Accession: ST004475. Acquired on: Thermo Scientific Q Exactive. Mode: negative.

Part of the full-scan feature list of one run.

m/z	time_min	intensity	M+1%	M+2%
245.845	8.98	4.6e5	-	-
103.957	8.99	6.0e5	-	-
143.916	9.00	9.6e5	-	-
121.031	9.08	1.3e6	-	-
275.125	9.09	5.7e5	10	-
114.936	9.13	1.1e6	-	-
215.838	9.13	5.1e5	-	-
121.031	9.17	1.4e6	-	-
147.030	9.17	6.4e5	6	-
121.031	9.22	1.3e6	-	-
426.022	9.26	6.4e5	9	-
121.031	9.29	2.0e6	-	-
252.486	9.30	6.0e5	-	-
116.929	9.41	2.3e6	-	-
158.939	9.41	1.2e6	2	78
121.030	9.52	2.1e6	-	-
121.031	9.63	1.4e6	-	-
371.538	9.64	7.9e5	5	-
579.027	9.69	1.4e6	14	4
289.010	9.69	7.5e5	19	-
121.031	9.73	2.0e6	-	-
191.020	9.82	3.4e6	7	1
505.988	9.84	1.9e6	10	3
121.030	9.88	2.0e6	-	-
96.970	9.91	8.8e6	0	-
78.959	9.93	2.2e6	-	-
121.031	10.29	1.4e6	-	-
242.080	10.35	4.3e6	-	-
168.043	10.35	2.3e6	5	-
131.083	10.39	8.5e5	-	-
121.030	10.47	2.1e6	-	-
173.104	10.48	4.4e5	7	-
333.029	10.48	4.3e5	-	-
611.145	10.51	7.1e5	20	6
667.064	10.52	6.0e5	21	43
114.936	10.62	7.5e5	-	-
121.030	10.67	2.0e6	-	-
126.905	10.72	5.8e5	-	-
121.030	10.73	1.9e6	-	-
114.936	10.73	6.3e5	-	-
121.030	10.81	1.9e6	-	-
121.030	10.88	1.8e6	-	-
121.030	11.03	1.7e6	-	-
126.905	11.05	6.2e5	-	-
121.030	11.11	1.8e6	-	-
126.905	11.17	6.1e5	-	-
126.905	11.25	6.6e5	-	-
145.098	11.38	2.1e6	7	-
125.900	11.42	1.5e6	-	-
126.905	11.51	6.3e5	-	-
125.900	11.52	1.6e6	-	-
125.900	11.60	1.5e6	-	-
146.966	11.64	5.8e5	-	-
125.900	11.66	1.4e6	-	-
125.900	11.71	1.4e6	-	-
126.905	11.74	6.3e5	-	-
125.900	11.83	1.4e6	-	-
125.900	12.01	1.4e6	-	-
125.900	12.13	1.3e6	-	-
125.900	12.27	1.4e6	-	-
125.900	12.44	1.7e6	-	-
121.030	12.52	1.9e6	-	-
121.030	12.58	1.9e6	-	-
126.905	12.61	7.3e5	-	-
125.900	12.69	1.9e6	-	-
147.030	12.88	7.4e5	6	-
88.988	12.95	4.4e5	2	-
96.960	12.98	6.2e5	-	-
121.031	13.02	4.9e6	4	1
116.929	13.02	8.5e5	-	-
191.020	13.04	1.3e6	6	1
121.031	13.29	5.0e5	-	-
119.035	13.33	2.1e7	5	15
89.024	13.33	3.8e6	3	-
75.009	13.33	3.5e6	2	-
134.047	13.33	1.3e6	5	-
98.025	13.33	1.1e6	-	-
103.040	13.33	6.7e5	-	-
111.020	13.33	6.3e5	-	-
141.071	13.33	5.1e5	-	-
116.036	13.33	4.7e5	-	-
125.900	13.48	4.7e5	-	-
119.035	13.53	2.2e7	5	24
83.025	13.53	7.1e6	3	-
134.047	13.53	6.0e6	5	-
75.009	13.53	3.8e6	-	-
89.024	13.53	3.7e6	3	-
130.087	13.53	3.3e6	7	-
116.072	13.53	2.1e6	5	-
98.025	13.53	2.0e6	-	-
129.056	13.53	1.2e6	5	-
103.040	13.53	9.3e5	-	-
111.020	13.53	8.5e5	-	-
116.036	13.53	8.1e5	-	-
87.009	13.53	6.6e5	-	-
141.071	13.53	5.5e5	-	-
130.051	13.53	5.0e5	-	-
116.973	13.53	4.7e5	-	-
106.041	13.53	4.7e5	-	-
117.056	13.53	4.2e5	-	-
109.041	13.53	4.2e5	-	-
223.020	13.53	4.1e5	-	-
125.900	13.86	4.8e5	-	-
125.900	13.99	4.5e5	-	-
134.047	14.02	1.1e6	5	-
125.900	14.03	4.4e5	-	-
125.900	14.15	4.9e5	-	-
125.900	14.24	4.4e5	-	-
121.031	14.28	5.3e5	-	-
125.900	14.35	4.9e5	-	-
134.047	14.38	2.3e6	5	-
75.008	14.38	1.6e6	-	-
130.087	14.38	1.6e6	7	-
116.072	14.38	9.6e5	5	-
98.025	14.38	6.4e5	-	-
103.040	14.38	5.6e5	-	-
111.020	14.38	5.6e5	-	-
125.900	14.48	5.2e5	-	-
125.900	14.54	4.4e5	-	-
125.900	14.66	4.3e5	-	-
121.031	14.69	6.8e5	-	-
125.900	14.70	4.2e5	-	-
125.900	14.84	4.6e5	-	-
125.900	14.92	4.5e5	-	-
125.900	15.00	4.2e5	-	-
121.030	15.03	3.4e6	-	-
119.035	15.32	1.5e7	4	26
75.008	15.32	2.2e6	2	-
98.025	15.32	8.8e5	-	-
111.020	15.32	5.3e5	-	-
125.900	15.41	1.4e6	-	-
121.031	15.43	3.9e6	-	-
121.030	15.46	4.3e6	-	-
125.900	15.51	1.5e6	-	-
119.035	15.54	2.0e7	5	1
120.035	15.54	2.1e6	8	10
134.047	15.54	1.7e6	5	-
130.087	15.54	1.2e6	6	-
103.040	15.54	7.5e5	-	-
116.072	15.54	7.3e5	-	-
98.025	15.54	5.4e5	-	-
147.030	15.56	9.3e5	6	-
133.014	15.56	6.0e5	4	-
116.929	15.57	9.7e5	-	-
114.936	15.57	5.8e5	-	-
88.988	15.57	4.7e5	-	-
111.009	15.57	4.0e5	6	-
191.020	15.58	5.2e6	7	1
196.895	15.58	4.7e5	-	-
178.973	15.58	4.7e5	-	-
96.970	15.59	1.7e7	0	1
78.959	15.59	3.9e6	-	-
121.030	15.59	2.1e6	-	-
194.946	15.59	9.0e5	-	-
125.900	15.60	5.4e5	-	-
121.030	15.67	5.3e6	-	-
121.030	15.75	3.8e6	-	-
121.031	15.98	7.7e6	2	1
121.030	16.04	4.7e6	-	-
121.030	16.15	3.7e6	-	-
121.031	16.38	1.3e6	-	-
134.047	16.43	1.8e6	5	-
389.291	16.43	6.8e5	-	-
121.031	16.52	6.5e6	-	-
121.031	16.62	3.8e6	-	-
121.031	16.67	6.9e6	-	-
121.031	16.80	6.2e6	-	-
121.031	16.83	3.2e6	-	-
121.030	16.86	5.7e6	-	-
119.035	16.95	1.3e7	5	91
120.035	16.95	2.3e6	-	-
134.047	16.95	1.8e6	-	-
111.020	16.95	4.2e5	-	-
121.031	17.11	8.8e6	-	-
194.906	17.24	4.9e5	-	-
121.031	17.31	8.2e6	-	-
134.047	17.31	2.2e6	5	-
121.031	17.50	6.3e6	-	-
121.031	17.61	5.2e6	-	-
121.031	17.76	4.7e6	-	-
121.030	17.87	5.4e6	-	-
121.030	17.90	4.3e6	-	-
155.002	17.92	7.2e6	-	-
172.958	17.92	4.4e5	-	-
121.030	17.94	3.5e6	-	-
121.030	17.97	3.0e6	-	-
94.981	18.01	4.4e6	-	-
86.000	18.45	4.9e5	-	-
121.030	19.99	1.9e6	-	-
